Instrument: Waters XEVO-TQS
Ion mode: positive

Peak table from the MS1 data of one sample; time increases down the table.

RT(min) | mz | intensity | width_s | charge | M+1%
0.32 | 367.913 | 4.8e6 | 22 | - | -
0.32 | 157.081 | 4.4e6 | 19 | - | -
0.37 | 328.742 | 4.9e6 | 25 | - | -
0.37 | 228.702 | 4.1e6 | 16 | - | -
0.37 | 121.814 | 3.9e6 | 22 | - | -
0.42 | 122.070 | 5.8e6 | 16 | - | -
0.69 | 279.074 | 5.2e6 | 54 | - | -
0.69 | 278.818 | 4.3e6 | 35 | - | -
0.79 | 164.057 | 5.5e6 | 16 | - | -
0.79 | 201.564 | 4.6e6 | 51 | - | -
0.79 | 203.740 | 4.5e6 | 25 | - | -
1.00 | 165.273 | 5.4e6 | 32 | - | -
1.00 | 256.801 | 5.0e6 | 25 | - | -
1.00 | 199.516 | 4.3e6 | 22 | - | -
1.00 | 164.505 | 4.2e6 | 16 | - | -
1.05 | 297.444 | 5.8e6 | 16 | - | -
1.05 | 158.873 | 5.6e6 | 54 | - | -
1.05 | 256.737 | 4.9e6 | 25 | - | -
1.16 | 311.589 | 4.8e6 | 22 | - | -
1.16 | 252.640 | 4.7e6 | 16 | - | -
1.21 | 227.486 | 5.0e6 | 22 | - | -
1.21 | 278.754 | 4.6e6 | 19 | - | -
1.27 | 278.946 | 5.9e6 | 32 | - | -
1.27 | 187.035 | 5.8e6 | 28 | - | -
1.27 | 186.779 | 5.5e6 | 25 | - | -
1.27 | 186.843 | 5.4e6 | 28 | - | -
1.27 | 252.896 | 5.1e6 | 22 | - | -
1.27 | 326.758 | 5.0e6 | 32 | - | -
1.27 | 252.960 | 4.9e6 | 28 | - | -
1.27 | 186.907 | 4.7e6 | 22 | - | -
1.27 | 138.455 | 4.6e6 | 25 | - | -
1.27 | 186.587 | 4.4e6 | 16 | - | -
1.27 | 368.810 | 4.3e6 | 13 | - | -
1.27 | 187.099 | 4.3e6 | 22 | - | -
1.27 | 155.096 | 4.1e6 | 16 | - | -
1.27 | 181.531 | 4.1e6 | 25 | - | -
1.32 | 140.503 | 5.6e6 | 63 | - | -
1.32 | 159.193 | 5.3e6 | 19 | - | -
1.32 | 309.605 | 5.3e6 | 44 | - | -
1.32 | 183.387 | 5.3e6 | 22 | - | -
